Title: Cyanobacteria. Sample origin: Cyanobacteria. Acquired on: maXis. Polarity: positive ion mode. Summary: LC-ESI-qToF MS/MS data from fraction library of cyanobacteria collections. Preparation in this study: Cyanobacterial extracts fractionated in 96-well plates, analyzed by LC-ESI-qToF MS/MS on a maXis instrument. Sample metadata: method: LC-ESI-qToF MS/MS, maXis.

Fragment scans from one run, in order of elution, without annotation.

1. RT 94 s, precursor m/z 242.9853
| m/z | rel. int. |
|---|---|
| 99.079 | 11 |
| 105.849 | 10 |
| 113.060 | 10 |
| 116.046 | 10 |
| 162.974 | 100 |
| 164.103 | 12 |
| 180.983 | 37 |
| 182.977 | 19 |
| 191.088 | 13 |
| 192.969 | 10 |
| 198.993 | 19 |
| 207.007 | 12 |
| 240.990 | 19 |
| 241.100 | 19 |

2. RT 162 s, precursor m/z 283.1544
| m/z | rel. int. |
|---|---|
| 109.065 | 14 |
| 126.028 | 18 |
| 147.081 | 15 |
| 163.057 | 11 |
| 189.084 | 11 |
| 192.074 | 12 |
| 205.082 | 27 |
| 209.114 | 15 |
| 224.106 | 15 |
| 225.113 | 32 |
| 231.094 | 12 |
| 263.130 | 14 |
| 281.133 | 64 |
| 283.154 | 100 |

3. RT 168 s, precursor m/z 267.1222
| m/z | rel. int. |
|---|---|
| 151.074 | 6 |
| 187.097 | 6 |
| 191.075 | 5 |
| 205.118 | 8 |
| 207.010 | 7 |
| 209.079 | 8 |
| 229.113 | 6 |
| 247.136 | 6 |
| 249.109 | 9 |
| 249.148 | 14 |
| 251.133 | 8 |
| 265.104 | 14 |
| 265.141 | 17 |
| 267.119 | 100 |

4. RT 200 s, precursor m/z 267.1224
| m/z | rel. int. |
|---|---|
| 149.128 | 21 |
| 168.076 | 26 |
| 177.089 | 20 |
| 185.135 | 19 |
| 218.058 | 17 |
| 229.157 | 21 |
| 231.137 | 23 |
| 247.129 | 31 |
| 247.169 | 19 |
| 249.938 | 22 |
| 265.102 | 23 |
| 265.141 | 65 |
| 265.180 | 41 |
| 267.119 | 100 |

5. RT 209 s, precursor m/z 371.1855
| m/z | rel. int. |
|---|---|
| 131.088 | 3 |
| 145.067 | 3 |
| 191.067 | 7 |
| 246.122 | 6 |
| 267.134 | 5 |
| 268.138 | 4 |
| 269.148 | 3 |
| 287.126 | 6 |
| 288.128 | 4 |
| 327.157 | 6 |
| 353.173 | 3 |
| 355.188 | 7 |
| 369.186 | 3 |
| 371.183 | 100 |

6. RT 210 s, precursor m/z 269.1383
| m/z | rel. int. |
|---|---|
| 109.106 | 12 |
| 123.045 | 14 |
| 131.082 | 11 |
| 135.123 | 10 |
| 141.066 | 10 |
| 155.035 | 10 |
| 159.121 | 10 |
| 195.120 | 14 |
| 205.157 | 11 |
| 233.098 | 10 |
| 251.059 | 10 |
| 267.118 | 49 |
| 267.180 | 13 |
| 269.136 | 100 |

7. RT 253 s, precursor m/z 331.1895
| m/z | rel. int. |
|---|---|
| 107.051 | 17 |
| 128.062 | 12 |
| 133.113 | 12 |
| 147.083 | 12 |
| 172.116 | 17 |
| 175.108 | 17 |
| 189.138 | 13 |
| 203.141 | 15 |
| 237.179 | 13 |
| 297.182 | 23 |
| 315.197 | 42 |
| 316.194 | 18 |
| 329.165 | 17 |
| 331.186 | 100 |

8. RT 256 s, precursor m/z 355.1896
| m/z | rel. int. |
|---|---|
| 105.069 | 8 |
| 109.066 | 8 |
| 112.149 | 8 |
| 131.088 | 8 |
| 167.049 | 9 |
| 224.033 | 8 |
| 227.094 | 8 |
| 253.069 | 10 |
| 259.121 | 9 |
| 261.121 | 8 |
| 277.175 | 10 |
| 289.172 | 9 |
| 353.165 | 10 |
| 355.188 | 100 |

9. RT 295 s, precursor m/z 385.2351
| m/z | rel. int. |
|---|---|
| 121.065 | 10 |
| 149.094 | 17 |
| 165.064 | 10 |
| 207.098 | 38 |
| 221.090 | 10 |
| 253.218 | 11 |
| 303.134 | 11 |
| 309.204 | 100 |
| 310.204 | 33 |
| 365.136 | 16 |
| 365.196 | 11 |
| 378.161 | 12 |
| 383.216 | 54 |
| 385.235 | 60 |

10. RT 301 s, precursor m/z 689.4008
| m/z | rel. int. |
|---|---|
| 153.049 | 9 |
| 229.120 | 21 |
| 251.100 | 18 |
| 270.159 | 16 |
| 303.127 | 11 |
| 311.161 | 16 |
| 355.163 | 10 |
| 357.203 | 75 |
| 358.203 | 15 |
| 376.219 | 9 |
| 377.230 | 9 |
| 379.185 | 100 |
| 380.192 | 14 |
| 383.222 | 16 |

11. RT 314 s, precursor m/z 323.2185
| m/z | rel. int. |
|---|---|
| 107.084 | 10 |
| 119.091 | 10 |
| 137.062 | 11 |
| 166.974 | 10 |
| 167.033 | 15 |
| 175.114 | 13 |
| 201.040 | 13 |
| 241.088 | 11 |
| 247.051 | 10 |
| 249.190 | 19 |
| 274.167 | 11 |
| 277.181 | 100 |
| 283.137 | 12 |
| 302.165 | 11 |

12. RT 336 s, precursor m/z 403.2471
| m/z | rel. int. |
|---|---|
| 149.096 | 16 |
| 155.087 | 11 |
| 175.065 | 11 |
| 179.110 | 12 |
| 181.017 | 12 |
| 219.103 | 12 |
| 227.165 | 18 |
| 253.088 | 12 |
| 317.150 | 12 |
| 352.142 | 12 |
| 355.157 | 21 |
| 373.177 | 20 |
| 401.232 | 28 |
| 403.244 | 100 |

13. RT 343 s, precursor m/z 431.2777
| m/z | rel. int. |
|---|---|
| 155.105 | 9 |
| 165.051 | 11 |
| 175.145 | 10 |
| 223.068 | 21 |
| 232.105 | 10 |
| 239.181 | 13 |
| 247.132 | 16 |
| 317.203 | 26 |
| 318.217 | 10 |
| 335.216 | 49 |
| 347.128 | 18 |
| 355.161 | 12 |
| 429.262 | 44 |
| 431.277 | 100 |

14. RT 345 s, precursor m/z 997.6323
| m/z | rel. int. |
|---|---|
| 211.061 | 25 |
| 229.075 | 30 |
| 269.104 | 22 |
| 285.103 | 20 |
| 333.171 | 47 |
| 351.186 | 100 |
| 352.187 | 19 |
| 355.159 | 45 |
| 356.161 | 23 |
| 357.171 | 22 |
| 369.195 | 53 |
| 373.173 | 27 |
| 645.393 | 30 |
| 667.387 | 26 |

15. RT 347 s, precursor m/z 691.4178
| m/z | rel. int. |
|---|---|
| 189.090 | 18 |
| 191.069 | 12 |
| 230.128 | 22 |
| 335.220 | 13 |
| 339.191 | 17 |
| 341.207 | 11 |
| 351.184 | 12 |
| 357.200 | 76 |
| 358.203 | 20 |
| 359.218 | 100 |
| 360.220 | 15 |
| 379.183 | 23 |
| 381.201 | 33 |
| 383.222 | 22 |

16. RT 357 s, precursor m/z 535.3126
| m/z | rel. int. |
|---|---|
| 169.100 | 5 |
| 173.020 | 5 |
| 174.103 | 5 |
| 178.788 | 5 |
| 181.114 | 5 |
| 250.124 | 6 |
| 256.153 | 5 |
| 287.132 | 100 |
| 288.133 | 15 |
| 301.107 | 5 |
| 305.142 | 35 |
| 306.146 | 11 |
| 359.215 | 6 |
| 403.238 | 6 |

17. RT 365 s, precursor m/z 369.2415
| m/z | rel. int. |
|---|---|
| 91.054 | 8 |
| 145.096 | 8 |
| 147.122 | 8 |
| 151.108 | 8 |
| 197.142 | 8 |
| 247.173 | 15 |
| 251.097 | 8 |
| 303.231 | 14 |
| 305.286 | 8 |
| 351.232 | 19 |
| 352.235 | 12 |
| 358.660 | 10 |
| 367.225 | 11 |
| 369.238 | 100 |

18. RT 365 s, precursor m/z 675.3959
| m/z | rel. int. |
|---|---|
| 190.095 | 20 |
| 219.100 | 13 |
| 231.099 | 38 |
| 232.105 | 21 |
| 325.214 | 16 |
| 335.218 | 30 |
| 341.206 | 89 |
| 342.213 | 34 |
| 343.224 | 48 |
| 357.177 | 27 |
| 359.222 | 100 |
| 360.226 | 57 |
| 375.182 | 20 |
| 675.387 | 22 |

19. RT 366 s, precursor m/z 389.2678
| m/z | rel. int. |
|---|---|
| 117.067 | 6 |
| 119.083 | 6 |
| 135.040 | 6 |
| 141.878 | 6 |
| 151.008 | 6 |
| 227.060 | 10 |
| 233.156 | 7 |
| 309.229 | 7 |
| 357.203 | 6 |
| 359.222 | 6 |
| 386.235 | 6 |
| 387.180 | 7 |
| 387.251 | 55 |
| 389.266 | 100 |

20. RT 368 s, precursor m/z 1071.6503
| m/z | rel. int. |
|---|---|
| 235.064 | 28 |
| 253.078 | 28 |
| 279.089 | 28 |
| 343.163 | 26 |
| 357.172 | 64 |
| 375.182 | 100 |
| 381.175 | 74 |
| 382.179 | 36 |
| 393.189 | 35 |
| 397.177 | 28 |
| 399.185 | 54 |
| 400.193 | 34 |
| 539.267 | 26 |
| 739.421 | 30 |

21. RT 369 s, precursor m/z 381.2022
| m/z | rel. int. |
|---|---|
| 216.109 | 8 |
| 217.084 | 100 |
| 218.086 | 10 |
| 257.117 | 17 |
| 257.154 | 12 |
| 259.095 | 7 |
| 297.152 | 8 |
| 297.180 | 7 |
| 298.190 | 14 |
| 315.193 | 10 |
| 337.175 | 7 |
| 339.194 | 12 |
| 363.186 | 9 |
| 381.199 | 18 |

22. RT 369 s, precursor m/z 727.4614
| m/z | rel. int. |
|---|---|
| 233.122 | 11 |
| 363.179 | 15 |
| 365.275 | 8 |
| 374.265 | 8 |
| 383.220 | 29 |
| 386.241 | 12 |
| 387.245 | 15 |
| 389.227 | 9 |
| 389.269 | 17 |
| 391.165 | 8 |
| 391.218 | 13 |
| 408.257 | 10 |
| 724.410 | 9 |
| 727.454 | 100 |

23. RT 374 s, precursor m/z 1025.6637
| m/z | rel. int. |
|---|---|
| 195.033 | 37 |
| 213.044 | 42 |
| 231.053 | 14 |
| 257.105 | 15 |
| 353.198 | 15 |
| 357.173 | 100 |
| 358.177 | 21 |
| 375.183 | 93 |
| 376.188 | 21 |
| 381.200 | 17 |
| 393.191 | 24 |
| 513.248 | 14 |
| 557.320 | 19 |
| 693.399 | 15 |

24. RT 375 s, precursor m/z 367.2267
| m/z | rel. int. |
|---|---|
| 103.057 | 9 |
| 137.143 | 10 |
| 147.110 | 9 |
| 163.146 | 10 |
| 183.077 | 11 |
| 184.064 | 10 |
| 195.033 | 12 |
| 213.040 | 9 |
| 239.097 | 10 |
| 257.104 | 13 |
| 307.303 | 9 |
| 349.217 | 11 |
| 351.230 | 16 |
| 367.224 | 100 |

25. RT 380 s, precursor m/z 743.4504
| m/z | rel. int. |
|---|---|
| 173.100 | 9 |
| 218.131 | 12 |
| 219.099 | 9 |
| 299.160 | 12 |
| 365.205 | 9 |
| 367.222 | 13 |
| 381.203 | 18 |
| 383.217 | 13 |
| 385.234 | 100 |
| 386.236 | 13 |
| 389.211 | 16 |
| 407.215 | 20 |
| 408.211 | 12 |
| 655.236 | 8 |

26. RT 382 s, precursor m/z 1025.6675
| m/z | rel. int. |
|---|---|
| 155.001 | 43 |
| 211.063 | 30 |
| 247.081 | 31 |
| 253.076 | 26 |
| 335.183 | 28 |
| 353.202 | 29 |
| 357.174 | 100 |
| 358.181 | 32 |
| 375.183 | 97 |
| 376.191 | 34 |
| 377.197 | 24 |
| 383.185 | 22 |
| 393.192 | 31 |
| 689.425 | 51 |

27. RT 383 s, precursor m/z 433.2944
| m/z | rel. int. |
|---|---|
| 135.081 | 7 |
| 171.080 | 7 |
| 215.126 | 7 |
| 221.105 | 6 |
| 253.757 | 8 |
| 255.154 | 7 |
| 289.066 | 7 |
| 303.187 | 7 |
| 321.183 | 6 |
| 337.231 | 12 |
| 337.712 | 7 |
| 350.218 | 7 |
| 359.222 | 15 |
| 433.293 | 100 |

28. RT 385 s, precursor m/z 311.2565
| m/z | rel. int. |
|---|---|
| 119.089 | 7 |
| 132.984 | 8 |
| 148.936 | 8 |
| 149.093 | 9 |
| 167.005 | 10 |
| 188.097 | 8 |
| 192.038 | 8 |
| 240.164 | 9 |
| 261.162 | 8 |
| 272.880 | 8 |
| 299.121 | 8 |
| 302.192 | 8 |
| 309.240 | 24 |
| 311.255 | 100 |

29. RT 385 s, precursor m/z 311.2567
| m/z | rel. int. |
|---|---|
| 161.134 | 5 |
| 182.152 | 5 |
| 185.043 | 5 |
| 208.131 | 5 |
| 211.038 | 6 |
| 213.090 | 5 |
| 231.048 | 5 |
| 253.918 | 5 |
| 263.093 | 6 |
| 277.219 | 5 |
| 309.134 | 6 |
| 309.195 | 5 |
| 309.242 | 24 |
| 311.255 | 100 |

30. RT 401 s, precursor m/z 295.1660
| m/z | rel. int. |
|---|---|
| 57.930 | 6 |
| 113.013 | 6 |
| 131.082 | 8 |
| 133.108 | 7 |
| 139.007 | 7 |
| 150.102 | 8 |
| 154.093 | 7 |
| 160.129 | 9 |
| 203.068 | 8 |
| 206.197 | 6 |
| 210.998 | 6 |
| 252.212 | 6 |
| 279.234 | 6 |
| 295.163 | 100 |
